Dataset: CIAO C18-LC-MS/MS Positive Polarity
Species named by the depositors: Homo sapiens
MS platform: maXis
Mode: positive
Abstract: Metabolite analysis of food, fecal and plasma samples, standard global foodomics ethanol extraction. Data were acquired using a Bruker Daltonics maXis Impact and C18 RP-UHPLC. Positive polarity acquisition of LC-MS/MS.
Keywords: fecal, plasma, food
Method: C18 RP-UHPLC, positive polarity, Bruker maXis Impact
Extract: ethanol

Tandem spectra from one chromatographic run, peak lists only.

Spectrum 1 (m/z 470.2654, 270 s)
126.0916:8.45,166.0862:12.37,180.1025:8.67,209.0779:5.71,285.1597:7.12,344.1736:5.23
345.1817:100.00,346.1853:27.20,468.3094:5.14,470.2660:56.40

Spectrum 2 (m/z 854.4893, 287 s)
137.0597:1.71,223.0986:1.77,237.1087:2.35,253.1948:3.43,403.2027:1.93,435.1812:1.66
491.2455:2.04,593.3250:2.16,837.4899:1.77,854.4897:100.00

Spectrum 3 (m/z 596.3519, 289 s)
166.0884:7.52,299.1757:15.60,300.1789:14.90,301.1817:15.59,345.1809:68.75,346.1844:10.30
470.2646:100.00,471.2683:34.42,593.3245:9.72,596.3532:28.49

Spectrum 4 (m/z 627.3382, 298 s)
150.0915:15.04,166.0864:7.78,168.1018:27.61,273.1599:19.37,275.1765:25.15,291.1705:57.08
292.1727:9.48,293.1869:13.40,624.0332:100.00,625.0351:14.43

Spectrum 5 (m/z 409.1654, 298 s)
107.0499:21.48,109.0306:5.85,121.0657:24.18,133.0650:78.37,134.0683:7.97,139.0396:8.25
151.0394:100.00,152.0425:6.67,271.0971:69.68,272.0996:11.79

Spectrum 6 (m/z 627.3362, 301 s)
150.0924:12.92,166.0871:8.80,168.1027:15.28,273.1606:8.26,275.1735:13.46,291.1707:54.30
293.1857:10.52,542.0095:12.04,624.0345:100.00,625.0379:17.05

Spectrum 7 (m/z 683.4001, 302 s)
137.0585:2.31,209.0779:2.24,359.1592:2.40,466.2346:11.13,467.2401:3.45,512.2758:100.00
513.2805:33.96,514.2814:4.37,591.3157:9.94,592.3185:2.37

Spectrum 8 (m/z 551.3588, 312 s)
123.0414:17.52,299.1760:32.25,300.1841:78.12,301.1921:66.80,302.1978:10.83,425.2659:17.65
426.2755:100.00,427.2774:33.18,549.3438:26.73,551.3574:57.67

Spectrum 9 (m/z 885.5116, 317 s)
137.0569:7.07,195.1017:5.71,209.0776:5.45,343.1665:15.53,468.2508:14.81,593.3350:9.47
760.4251:20.46,761.4339:10.49,883.4962:14.95,885.5125:100.00

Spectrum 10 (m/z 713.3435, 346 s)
123.0419:5.97,133.0656:10.83,163.0398:5.68,180.1024:15.76,283.0974:100.00,284.0994:20.58
301.1068:23.06,403.1557:6.50,421.1643:29.20,422.1699:8.62

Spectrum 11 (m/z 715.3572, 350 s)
123.0415:23.27,209.0785:19.87,255.1232:21.73,283.0977:77.93,284.0994:32.18,403.1529:42.36
405.1702:100.00,406.1738:33.40,421.1645:68.51,423.1805:75.63

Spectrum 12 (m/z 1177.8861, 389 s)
339.2688:6.24,357.2799:100.00,358.2833:26.12,359.2860:3.27,375.2904:17.08,376.2940:4.83
767.5823:2.72,785.5928:12.56,786.5963:6.66

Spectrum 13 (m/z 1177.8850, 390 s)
339.2695:6.20,357.2798:100.00,358.2831:25.63,359.2869:3.79,375.2902:16.69,376.2928:4.03
767.5833:2.39,785.5924:10.38,786.5968:5.39

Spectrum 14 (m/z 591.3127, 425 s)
97.0653:6.96,123.0417:13.15,123.0803:9.05,137.0596:8.34,180.1021:50.24,181.1021:7.00
197.0809:10.02,299.1391:100.00,300.1418:18.74,301.1547:39.99

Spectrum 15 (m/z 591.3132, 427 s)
123.0437:9.75,137.0577:9.75,180.1024:50.00,195.0974:9.52,197.0786:11.66,255.1202:9.73
299.1403:42.31,301.1545:100.00,302.1612:10.55,329.1584:14.26

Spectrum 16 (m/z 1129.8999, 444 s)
149.1331:2.74,195.1386:2.94,249.1855:2.72,263.2018:2.62,323.2740:4.78,341.2847:14.05
342.2879:3.45,359.2951:100.00,360.2984:26.39,361.3017:3.50

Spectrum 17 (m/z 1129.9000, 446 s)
177.1643:3.13,195.1384:3.02,249.1855:3.11,263.2017:3.08,323.2745:5.04,341.2845:14.51
342.2881:3.68,359.2949:100.00,360.2984:25.10,361.3009:3.81

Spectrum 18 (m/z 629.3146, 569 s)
123.0417:87.89,123.0805:45.12,137.0575:56.10,181.0840:93.51,195.1006:50.20,197.0793:71.44
209.0804:51.66,237.1103:44.70,329.1579:100.00,341.1570:64.01

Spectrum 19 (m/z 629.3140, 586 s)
123.0422:74.32,123.0802:39.72,137.0571:46.29,181.0850:57.28,195.0995:41.11,197.0788:41.80
209.0791:37.33,255.1198:60.21,313.1624:39.89,329.1577:100.00

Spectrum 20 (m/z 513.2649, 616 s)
97.0656:49.34,123.0431:100.00,123.0809:41.16,137.0577:41.92,181.0838:41.80,195.0993:50.05
197.0777:40.82,209.0786:66.31,255.1201:51.46,267.1210:57.71

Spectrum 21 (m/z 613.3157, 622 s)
123.0413:94.73,123.0807:73.73,137.0586:73.68,181.0848:62.60,193.0850:53.08,209.0782:73.88
255.1192:70.12,311.1454:68.75,313.1621:52.73,329.1604:100.00

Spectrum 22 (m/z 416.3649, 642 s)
97.0656:5.87,123.0813:10.55,150.0684:26.64,151.0761:100.00,152.0813:14.94,163.0758:4.35
177.0912:7.61,191.1074:23.13,255.1225:4.37,416.3660:25.73

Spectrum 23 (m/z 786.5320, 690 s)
124.0872:100.00,125.0903:12.78,439.2025:8.85,495.2672:31.59,551.3278:39.48,552.3318:18.41
607.3912:47.17,608.3932:20.94,663.4539:33.28,664.4590:17.52

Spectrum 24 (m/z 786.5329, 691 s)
124.0874:100.00,125.0905:9.12,495.2670:41.26,496.2705:9.33,551.3279:42.43,552.3337:16.25
607.3899:48.73,608.3947:18.40,663.4550:34.99,664.4560:16.19

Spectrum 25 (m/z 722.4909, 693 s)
439.2040:18.98,495.2661:92.97,496.2691:27.81,551.3283:100.00,552.3318:36.18,607.3906:87.35
608.3947:40.16,663.4528:60.21,664.4568:28.71,685.4359:16.72

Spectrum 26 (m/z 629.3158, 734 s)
123.0429:51.66,181.0843:32.74,183.0637:28.83,197.0804:46.36,209.0802:31.81,255.1216:39.62
313.1613:40.77,323.1491:28.71,329.1584:100.00,341.1574:32.59

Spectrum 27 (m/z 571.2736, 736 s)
123.0421:62.55,137.0575:69.68,181.0835:74.66,197.0786:57.18,209.0786:40.06,253.1436:33.62
255.1195:66.89,267.1214:31.05,313.1615:40.84,329.1580:100.00

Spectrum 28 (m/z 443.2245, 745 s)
123.0418:100.00,137.0569:37.77,181.0838:60.60,183.0644:41.77,197.0782:75.29,209.0799:45.51
223.0944:42.72,237.1099:63.18,255.1214:67.48,443.2293:35.96

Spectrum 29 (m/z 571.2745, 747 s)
123.0419:84.86,137.0575:56.49,181.0837:62.21,183.0632:35.50,195.0993:56.64,197.0800:43.80
209.0798:35.42,255.1205:55.32,313.1615:44.73,329.1591:100.00

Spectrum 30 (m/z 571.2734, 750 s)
123.0422:100.00,137.0570:47.85,181.0840:68.16,195.1010:37.87,197.0783:51.61,209.0791:62.21
237.1115:39.06,255.1218:81.93,313.1629:58.69,329.1573:97.71
